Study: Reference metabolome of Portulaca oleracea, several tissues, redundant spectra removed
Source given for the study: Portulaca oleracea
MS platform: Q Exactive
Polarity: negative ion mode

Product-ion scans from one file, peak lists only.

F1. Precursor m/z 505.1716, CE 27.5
59.0125 5
93.0333 12
119.0491 10
138.0312 36
147.0442 20
153.0548 100
154.0580 5
165.0186 4
195.0656 22
301.1081 62
302.1115 6
505.1706 4

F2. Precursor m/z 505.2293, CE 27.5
57.0332 6
59.0125 100
71.0125 28
73.0282 8
80.9155 5
83.0127 6
85.0282 12
89.0229 10
95.0125 5
99.0075 4
101.0232 14
113.0234 16
151.0025 4
161.0444 5
209.1176 12
262.1554 3
301.0357 8
445.2026 15

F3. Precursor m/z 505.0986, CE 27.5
63.0227 3
65.0020 9
83.0126 5
93.0333 4
107.0127 16
121.0284 11
151.0027 47
175.0029 6
300.0274 26
301.0351 100
302.0385 9
505.0987 47

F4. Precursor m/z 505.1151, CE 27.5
78.9577 6
121.0284 100
122.0319 5
152.9950 7
245.0427 7
246.0463 4
313.0714 5
417.0974 9
505.1143 7

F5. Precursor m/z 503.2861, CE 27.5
59.0125 100

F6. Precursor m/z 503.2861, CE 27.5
59.0125 100
124.0156 7
139.0391 15
193.0499 5
299.0925 11

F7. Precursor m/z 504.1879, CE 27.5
134.0363 6
135.0442 13
147.0443 5
148.0520 35
149.0597 4
176.0342 5
177.0419 3
178.0502 30
190.0502 11
327.1109 13
342.1345 100
343.1374 11

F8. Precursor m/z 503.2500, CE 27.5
57.0332 5
59.0125 100
71.0125 53
72.9918 3
73.0282 12
83.0125 6
83.0489 3
85.0282 26
87.0074 4
89.0231 15
95.0127 7
99.0075 5
101.0232 26
113.0232 32
119.0339 7
125.0232 3
135.0442 3
161.0446 11
359.2798 3
399.2374 5
459.2213 9
503.2534 9

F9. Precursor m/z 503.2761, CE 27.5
66.0336 14
68.0128 4
82.0285 30
94.0285 5
110.0236 100
111.0188 8
122.0239 7
140.0342 10
153.0295 8
164.0346 6
182.0456 7
277.2171 12
460.2711 7
503.2777 15

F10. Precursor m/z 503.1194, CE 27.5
59.0125 8
71.0126 5
113.0235 3
130.0863 7
133.0283 6
135.0441 93
136.0475 4
161.0235 23
175.0396 3
179.0341 100
180.0374 5
203.0342 19
323.0767 6
341.0884 8
342.1362 4
503.1246 7

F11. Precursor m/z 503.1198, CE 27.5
59.0125 3
130.0863 13
133.0285 6
134.0363 5
135.0441 100
136.0474 5
161.0235 21
179.0341 92
180.0375 5
203.0343 9
323.0771 4
341.0874 3
503.1197 8

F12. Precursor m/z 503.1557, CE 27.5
59.0125 5
93.0333 7
124.0155 56
133.0647 4
136.0156 5
139.0390 100
140.0424 4
178.0262 10
193.0499 35
210.0163 5
299.0922 69
300.0957 6
503.1557 7

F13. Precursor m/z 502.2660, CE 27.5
59.0125 7
71.0125 5
130.0863 100
131.0899 4
502.2659 88

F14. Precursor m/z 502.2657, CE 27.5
59.0125 10
71.0125 6
130.0863 100
135.0441 10
161.0235 4
179.0340 9
341.0872 3
502.2657 98

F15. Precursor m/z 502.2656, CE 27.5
61.9870 100
78.9578 9
196.0372 4
305.2486 23

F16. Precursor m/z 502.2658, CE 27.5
58.0046 3
59.0125 70
60.0157 2
71.0125 32
72.9917 2
73.0281 4
81.0333 20
83.0489 63
85.0282 10
86.0234 3
89.0231 26
95.0124 3
101.0232 19
113.0232 13
119.0338 9
127.0385 2
142.0862 5
143.0338 2
145.0499 4
161.0441 2
170.0816 4
179.0551 3
181.1225 6
188.0922 18
322.2029 3
350.1456 30
404.1909 3
484.2550 8
502.2654 100

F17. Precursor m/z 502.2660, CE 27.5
59.0125 14
71.0125 7
89.0232 3
101.0232 4
130.0863 100
131.0899 3
135.0441 28
161.0235 6
179.0342 30
502.2656 90

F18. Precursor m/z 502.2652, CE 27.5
55.0175 1
57.0331 2
58.0045 1
59.0125 38
60.0156 1
71.0125 27
72.9916 2
73.0283 5
81.0334 3
83.0125 4
83.0489 11
85.0282 10
87.0073 2
89.0231 15
95.0129 3
99.0073 2
101.0232 17
113.0233 11
119.0341 4
119.0491 2
130.0861 2
139.0755 18
156.1018 2
158.1180 5
161.0444 4
163.0388 1
180.1387 3
181.1226 10
183.1014 2
194.9271 1
206.1178 2
224.1287 4
341.1021 2
404.1921 8
484.2545 2
502.2648 100

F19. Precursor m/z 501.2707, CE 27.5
59.0125 100
71.0125 4
99.9247 3
115.9197 6
116.9274 21

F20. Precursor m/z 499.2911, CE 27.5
59.0125 77
152.9945 17
213.9710 14
277.2173 100
291.2320 58
356.6789 16

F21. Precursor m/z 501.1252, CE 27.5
57.0333 6
59.0125 100
71.0125 40
73.0282 9
83.0127 5
85.0282 24
88.9867 26
89.0231 17
95.0128 6
99.0074 5
101.0232 16
113.0232 25
119.0342 6
128.0345 3
134.0359 4
137.0962 6
145.0286 4
161.0443 6
193.0500 5
344.1837 4
362.1929 5
483.2932 5

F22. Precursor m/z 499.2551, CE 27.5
59.0125 100

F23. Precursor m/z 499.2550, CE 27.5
59.0125 100
96.9589 4
116.9275 3

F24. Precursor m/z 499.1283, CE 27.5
79.9561 44
95.9511 11
96.9589 100
110.9747 7
130.0863 4
499.1272 71

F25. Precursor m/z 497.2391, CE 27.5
59.0125 100
78.9577 4
152.9949 7
233.1544 4

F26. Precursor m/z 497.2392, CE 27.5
59.0125 100
96.9589 10
411.1328 9
453.1432 4

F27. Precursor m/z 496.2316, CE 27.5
61.9869 5
78.9577 47
96.9682 8
152.9949 100
171.0053 5
409.2357 5
433.2355 24

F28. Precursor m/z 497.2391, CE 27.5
59.0125 100

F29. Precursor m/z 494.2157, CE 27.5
78.9578 45
96.9683 6
152.9949 100
171.0057 4
431.2199 26

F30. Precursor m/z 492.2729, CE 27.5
78.9577 12
140.0109 4
195.1383 15
214.0480 5
277.2172 15
295.2277 100
296.2310 9
492.2731 23

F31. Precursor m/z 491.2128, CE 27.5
57.0331 5
59.0125 100
71.0125 42
73.0283 19
83.0126 10
85.0282 15
85.0647 5
87.0074 9
89.0230 9
96.9588 18
99.0075 8
101.0232 27
111.0074 6
113.0229 11
116.9272 5
135.0434 4
139.0029 6
139.0389 9
155.1430 6
161.0444 8
169.0501 6
199.1336 20
217.0027 16
287.2223 25
329.1029 10
329.2346 7
387.2035 8
405.0837 7
405.1332 33
405.2117 15
431.2656 16
447.2233 81
448.2269 9
449.1735 4
449.2752 34
450.2804 7

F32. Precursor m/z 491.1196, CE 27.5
59.0125 10
61.9870 15
69.0331 4
71.0123 4
85.0281 3
108.0205 54
109.0284 22
133.0283 4
134.0363 26
152.0105 100
153.0183 33
160.0157 26
161.0236 17
175.0394 27
193.0499 15
251.1279 5
297.0609 4
323.0775 5
491.1189 94

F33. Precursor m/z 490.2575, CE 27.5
78.9577 5
293.2122 100
294.2154 10

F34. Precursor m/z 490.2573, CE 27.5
57.0332 4
59.0125 4
78.9578 16
113.0961 12
140.0109 4
152.9946 3
171.1019 7
214.0480 5
275.2014 9
293.2122 100
294.2152 11
490.2577 24

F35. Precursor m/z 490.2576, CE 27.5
59.0125 20
61.9869 4
78.9577 50
121.1011 19
122.0009 2
140.0109 12
152.9948 4
171.1018 55
196.0374 26
214.0479 5
231.2111 3
275.2013 72
276.2047 7
293.2122 58
294.2160 5
490.2575 100

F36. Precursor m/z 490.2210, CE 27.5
59.0125 4
78.9578 7
121.0283 3
140.0107 4
168.0055 11
214.0479 5
249.1858 18
271.0611 4
272.0690 23
275.1655 17
287.0926 18
293.1759 100
294.1790 10
490.2203 13

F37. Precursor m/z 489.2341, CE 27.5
59.0125 100
71.0125 4

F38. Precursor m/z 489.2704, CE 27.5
58.0045 1
59.0125 44
71.0125 19
72.9918 2
83.0127 2
85.0283 5
89.0232 14
96.9587 4
101.0232 9
113.0233 7
119.0339 5
125.0234 4
165.1276 2
211.1335 2
247.2063 2
285.0768 1
291.1964 13
309.2072 9
327.2170 3
489.2701 100

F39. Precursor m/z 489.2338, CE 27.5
59.0125 100

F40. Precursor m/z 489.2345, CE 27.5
59.0125 100
